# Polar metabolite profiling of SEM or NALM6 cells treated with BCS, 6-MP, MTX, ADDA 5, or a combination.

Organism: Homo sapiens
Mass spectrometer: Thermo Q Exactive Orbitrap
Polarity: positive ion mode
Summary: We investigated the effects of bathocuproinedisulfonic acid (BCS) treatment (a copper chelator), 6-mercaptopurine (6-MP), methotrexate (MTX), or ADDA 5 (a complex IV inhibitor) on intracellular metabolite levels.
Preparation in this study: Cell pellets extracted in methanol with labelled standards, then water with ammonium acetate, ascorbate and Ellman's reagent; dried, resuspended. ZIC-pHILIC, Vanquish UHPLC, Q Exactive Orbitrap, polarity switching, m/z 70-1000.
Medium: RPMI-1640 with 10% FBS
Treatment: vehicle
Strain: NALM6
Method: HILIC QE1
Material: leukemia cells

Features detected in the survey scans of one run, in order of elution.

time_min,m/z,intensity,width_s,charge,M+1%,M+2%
5.68,417.113,8.7e4,11,-,-,-
5.68,138.091,8.4e4,50,-,-,-
5.68,415.028,8.1e4,14,-,-,-
5.68,213.048,7.9e4,13,-,-,-
5.68,380.118,7.2e4,21,-,-,-
5.71,160.133,6.5e5,26,-,-,-
5.71,313.103,2.9e5,26,-,-,-
5.71,276.107,2.9e5,18,-,-,-
5.71,218.065,2.7e5,18,-,-,-
5.71,134.117,1.6e5,18,-,-,-
5.71,76.039,1.0e5,26,-,-,-
5.71,150.076,8.9e4,16,-,-,-
5.74,99.074,4.8e5,8,-,-,-
5.74,139.074,2.8e5,8,-,-,-
5.74,124.078,1.9e5,14,-,-,-
5.74,194.117,1.4e5,35,-,-,-
5.74,246.108,1.2e5,18,-,-,-
5.74,232.042,1.2e5,19,-,-,-
5.76,146.044,4.2e5,18,-,-,-
5.76,410.073,2.7e5,27,-,-,-
5.76,217.045,1.5e5,21,-,-,-
5.76,366.065,1.2e5,16,-,-,-
5.76,185.165,1.2e5,29,-,-,-
5.76,433.039,1.1e5,22,-,-,-
5.76,211.180,1.1e5,35,-,-,-
5.76,165.087,1.0e5,16,-,-,-
5.79,180.050,1.7e5,14,-,-,-
5.79,133.079,8.5e4,35,-,-,-
5.79,805.944,8.4e4,13,-,-,-
5.82,123.096,1.3e5,18,-,-,-
5.82,143.045,8.4e4,19,-,-,-
5.82,214.032,7.8e4,10,-,-,-
5.82,151.086,6.8e4,22,-,-,-
5.84,278.087,2.9e5,24,-,-,-
5.84,260.076,2.5e5,26,-,-,-
5.84,201.050,2.3e5,16,-,-,-
5.84,388.048,2.1e5,16,-,-,-
5.84,263.087,1.7e5,24,-,-,-
5.84,332.060,1.2e5,14,-,-,-
5.84,354.227,1.2e5,82,-,-,-
5.84,316.042,7.3e4,8,-,-,-
5.87,300.068,6.2e5,14,-,-,-
5.87,72.081,4.6e5,19,-,-,-
5.87,124.096,3.1e5,13,-,-,-
5.87,124.125,2.6e5,8,-,-,-
5.87,107.060,8.4e4,11,-,-,-
5.87,170.044,8.1e4,13,-,-,-
5.87,330.080,7.0e4,11,-,-,-
5.87,421.335,6.3e4,24,-,-,-
5.87,723.512,6.3e4,18,-,-,-
5.90,518.256,6.3e5,56,-,-,-
5.90,804.942,1.9e5,21,-,-,-
5.90,183.193,1.9e5,45,-,-,-
5.90,182.045,1.8e5,19,-,-,-
5.90,397.145,1.6e5,19,-,-,-
5.90,452.246,1.1e5,67,-,-,-
5.90,228.097,7.3e4,18,-,-,-
5.90,343.147,7.3e4,19,-,-,-
5.90,433.330,6.8e4,16,-,-,-
5.92,134.081,2.3e5,18,-,-,-
5.92,336.140,1.6e5,19,-,-,-
5.92,104.107,9.7e4,26,-,-,-
5.92,304.066,8.5e4,13,-,-,-
5.92,485.219,7.1e4,26,-,-,-
5.92,456.231,5.5e4,19,-,-,-
5.95,116.066,3.5e5,13,-,-,-
5.95,370.167,2.6e5,66,-,-,-
5.95,173.165,1.1e5,14,-,-,-
5.95,286.248,1.1e5,30,-,-,-
5.95,140.002,1.0e5,39,-,-,-
5.95,146.117,7.2e4,22,-,-,-
5.98,440.943,4.1e5,71,1,17,-
5.98,240.109,3.9e5,30,-,-,-
5.98,75.075,3.6e5,34,-,-,-
5.98,393.150,3.6e5,11,-,-,-
5.98,386.162,2.7e5,72,-,-,-
5.98,408.971,2.3e5,32,-,-,-
5.98,519.260,2.2e5,123,-,-,-
5.98,334.113,2.1e5,24,-,-,-
5.98,241.117,1.4e5,18,-,-,-
5.98,157.097,1.4e5,26,-,-,-
5.98,305.141,1.2e5,63,-,-,-
5.98,116.077,8.8e4,11,-,-,-
5.98,484.253,8.5e4,19,-,-,-
5.98,434.128,8.0e4,8,-,-,-
5.98,172.133,7.1e4,18,-,-,-
5.98,595.243,6.7e4,19,-,-,-
5.98,820.914,6.7e4,8,-,-,-
5.98,188.128,6.3e4,16,-,-,-
5.98,335.144,6.1e4,13,-,-,-
6.00,166.072,5.8e5,19,-,-,-
6.00,242.124,2.2e5,19,-,-,-
6.00,117.067,1.9e5,26,-,-,-
6.00,176.139,1.6e5,21,-,-,-
6.00,320.078,1.3e5,18,-,-,-
6.00,167.154,1.3e5,61,-,-,-
6.00,112.075,1.0e5,18,-,-,-
6.00,302.243,1.0e5,13,-,-,-
6.00,158.092,1.0e5,16,-,-,-
6.00,858.894,8.9e4,19,-,-,-
6.00,142.122,6.5e4,21,-,-,-
6.00,473.264,4.9e4,11,-,-,-
6.03,197.092,6.7e4,21,-,-,-
6.06,368.164,9.8e4,22,-,-,-
6.06,387.165,6.0e4,14,-,-,-
6.08,435.219,4.5e5,74,-,-,-
6.08,410.373,2.0e5,130,-,-,-
6.08,503.230,1.5e5,42,-,-,-
6.08,439.224,1.4e5,69,-,-,-
6.08,306.129,9.1e4,13,-,-,-
6.08,313.118,7.7e4,6,-,-,-
6.08,196.005,6.4e4,16,-,-,-
6.08,142.086,5.5e4,21,-,-,-
6.11,197.000,6.5e5,19,-,-,-
6.11,199.001,3.5e5,21,-,-,-
6.11,228.086,1.8e5,19,-,-,-
6.11,146.165,1.4e5,21,-,-,-
6.11,174.127,1.2e5,6,-,-,-
6.11,456.916,1.2e5,21,-,-,-
6.11,244.088,1.0e5,27,-,-,-
6.11,158.165,7.4e4,16,-,-,-
6.11,84.064,6.2e4,13,-,-,-
6.11,199.039,6.2e4,14,-,-,-
6.11,169.977,5.5e4,8,-,-,-
6.14,181.028,5.8e5,27,-,-,-
6.14,230.186,3.4e5,8,-,-,-
6.14,229.154,2.8e5,21,-,-,-
6.14,200.996,1.6e5,19,-,-,-
6.14,199.999,1.3e5,19,-,-,-
6.14,222.055,1.3e5,22,-,-,-
6.14,120.069,1.1e5,14,-,-,-
6.14,462.361,7.0e4,27,-,-,-
6.14,168.069,7.0e4,8,-,-,-
6.16,165.051,1.9e5,24,-,-,-
6.16,141.138,1.1e5,16,-,-,-
6.19,289.102,8.2e5,19,-,-,-
6.19,344.108,8.0e5,14,-,-,-
6.19,452.075,7.6e5,14,-,-,-
6.19,433.108,6.7e5,16,-,-,-
6.19,286.103,6.3e5,16,-,-,-
6.19,325.064,5.2e5,14,-,-,-
6.19,103.039,5.0e5,24,-,-,-
6.19,261.144,4.8e5,11,-,-,-
6.19,116.075,4.1e5,32,-,-,-
6.19,524.042,3.9e5,14,-,-,-
6.19,186.039,3.6e5,18,-,-,-
6.19,424.080,3.5e5,10,-,-,-
6.19,328.077,3.4e5,16,-,-,-
6.19,124.063,3.3e5,21,-,-,-
6.19,187.107,3.2e5,16,-,-,-
6.19,476.036,3.0e5,13,-,-,-
6.19,279.058,3.0e5,19,-,-,-
6.19,121.081,2.9e5,34,-,-,-
6.19,242.113,2.7e5,19,-,-,-
6.19,248.112,2.5e5,14,-,-,-
6.19,356.108,2.5e5,22,-,-,-
6.19,386.119,2.4e5,16,-,-,-
6.19,85.028,2.4e5,11,-,-,-
6.19,297.070,2.3e5,22,-,-,-
6.19,350.002,2.3e5,6,-,-,-
6.19,228.098,2.0e5,11,-,-,-
6.19,453.161,1.9e5,10,-,-,-
6.19,388.134,1.9e5,14,-,-,-
6.19,409.085,1.8e5,11,-,-,-
6.19,772.067,1.7e5,10,-,-,-
6.19,371.054,1.5e5,13,-,-,-
6.19,451.101,1.4e5,11,-,-,-
6.19,350.059,1.1e5,6,-,-,-
6.19,116.037,9.5e4,21,-,-,-
6.22,269.076,2.0e5,30,-,-,-
6.22,227.102,1.5e5,11,-,-,-
6.22,211.053,1.2e5,10,-,-,-
6.22,298.053,1.1e5,11,-,-,-
6.24,123.079,5.6e5,10,-,-,-
6.24,72.068,3.9e5,21,-,-,-
6.24,401.082,1.7e5,16,-,-,-
6.27,375.103,3.5e5,40,-,-,-
6.27,218.085,2.9e5,14,-,-,-
6.27,233.065,2.8e5,27,-,-,-
6.27,438.060,2.2e5,19,-,-,-
6.27,640.034,1.3e5,11,-,-,-
6.30,201.050,8.1e5,32,-,-,-
6.30,347.108,6.6e5,22,-,-,-
6.30,690.014,5.5e5,14,-,-,-
6.30,195.076,5.2e5,30,-,-,-
6.30,199.071,5.1e5,19,-,-,-
6.30,415.097,4.7e5,18,-,-,-
6.30,343.113,4.4e5,19,-,-,-
6.30,113.034,3.7e5,21,-,-,-
6.30,403.098,3.5e5,32,-,-,-
6.30,99.074,3.3e5,14,-,-,-
6.30,385.087,3.0e5,21,-,-,-
6.30,340.113,2.9e5,16,-,-,-
6.30,403.080,2.7e5,16,-,-,-
6.30,272.076,2.7e5,58,-,-,-
6.30,217.118,2.1e5,18,-,-,-
6.30,357.092,2.1e5,27,-,-,-
6.30,197.092,1.9e5,37,-,-,-
6.30,95.060,1.8e5,85,-,-,-
6.30,303.118,1.7e5,93,-,-,-
